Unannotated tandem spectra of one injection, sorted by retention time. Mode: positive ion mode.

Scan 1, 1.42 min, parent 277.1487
98.978 142
109.065 672
131.061 229
132.069 157
132.959 210
133.076 348
142.953 149
145.076 384
159.093 203
162.117 154
173.961 173
183.094 612
184.100 153
189.102 206
197.106 138
199.123 507
213.139 169
223.129 144
239.159 254
241.136 832
257.131 308
259.146 999

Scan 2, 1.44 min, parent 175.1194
56.064 56
86.012 56
92.047 43
93.063 46
98.973 156
104.055 43
107.139 43
116.986 42
119.063 118
120.058 51
130.064 51
131.061 282
132.068 999
133.073 138
134.062 43
142.953 50
145.078 54
146.084 59
150.970 42
157.070 44
159.093 86
175.123 505

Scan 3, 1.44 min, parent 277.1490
98.977 300
109.065 467
131.060 245
132.068 245
132.959 211
133.078 406
142.956 290
145.072 237
149.962 195
157.081 155
173.964 264
183.092 498
189.100 208
191.972 224
199.123 330
222.115 155
233.079 158
241.134 406
242.145 327
259.143 999
260.149 206
275.121 174

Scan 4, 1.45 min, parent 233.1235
104.047 162
119.063 178
131.060 674
132.070 397
132.960 356
140.083 203
142.955 365
144.063 247
145.080 300
156.068 165
158.938 194
159.092 999
160.095 194
161.985 190
173.106 165
176.913 178
187.127 212
189.096 209
200.129 197
215.116 278
217.136 275
218.141 162

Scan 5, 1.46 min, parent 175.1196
45.073 81
46.967 77
49.024 76
50.008 67
68.054 67
74.989 84
98.974 237
104.051 98
105.044 72
114.952 84
119.059 65
131.060 671
131.094 66
132.068 999
132.961 106
133.072 130
142.957 73
145.078 175
155.985 70
158.079 62
159.092 183
171.095 70

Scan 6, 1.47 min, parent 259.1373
98.974 999
109.062 104
131.061 174
131.946 111
132.065 264
132.954 156
142.951 154
145.076 188
157.075 201
158.009 184
158.982 190
171.090 139
173.071 436
183.091 108
185.017 104
185.107 149
195.091 104
197.071 106
198.102 119
212.877 113
241.141 354
243.137 117

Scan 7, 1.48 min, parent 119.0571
69.095 61
92.048 240
108.092 111
116.982 68
119.061 999

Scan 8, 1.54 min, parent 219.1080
98.976 270
102.037 75
119.063 152
131.060 304
132.069 703
135.005 73
145.053 75
145.076 183
146.085 74
156.068 149
157.078 120
157.105 75
158.085 135
159.091 126
169.079 149
171.094 313
172.831 73
173.110 999
174.112 143
201.102 407
202.109 110
217.095 102

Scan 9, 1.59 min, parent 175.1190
53.939 61
61.925 52
98.972 134
104.047 55
116.984 50
120.068 50
122.010 58
126.968 55
131.060 245
131.868 44
132.068 999
133.073 86
134.074 46
145.000 42
145.075 204
146.089 99
147.091 46
156.065 45
158.083 44
159.091 117
160.097 57
173.112 65

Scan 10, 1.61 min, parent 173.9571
46.012 64
91.004 59
92.875 52
98.975 75
101.878 65
102.097 57
119.058 52
120.063 58
121.076 51
121.882 53
124.088 54
131.062 553
132.069 999
132.956 60
133.073 146
145.076 153
146.089 98
148.074 47
155.055 47
157.082 52
158.085 54
159.092 145

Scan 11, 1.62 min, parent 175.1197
98.974 151
104.046 46
105.056 35
116.991 34
119.061 102
122.945 39
124.991 46
129.022 35
131.060 312
132.067 999
132.960 40
133.072 136
134.081 45
145.076 121
146.076 71
146.992 37
147.090 35
157.073 63
158.091 35
159.091 100
173.109 145
175.124 406

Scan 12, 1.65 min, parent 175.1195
61.967 52
63.095 54
63.930 51
71.996 48
98.975 131
102.047 57
106.049 57
106.861 43
117.885 46
119.062 88
119.088 45
124.833 62
131.061 543
132.069 999
133.071 138
135.055 46
145.077 198
146.078 81
158.083 45
159.095 135
160.098 62
173.111 228

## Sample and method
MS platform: impact
Method: injection 5 uL
Material: sea spray aerosol
Extract: aerosol headspace collection
Study: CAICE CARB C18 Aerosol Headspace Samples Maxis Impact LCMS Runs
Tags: CAICE
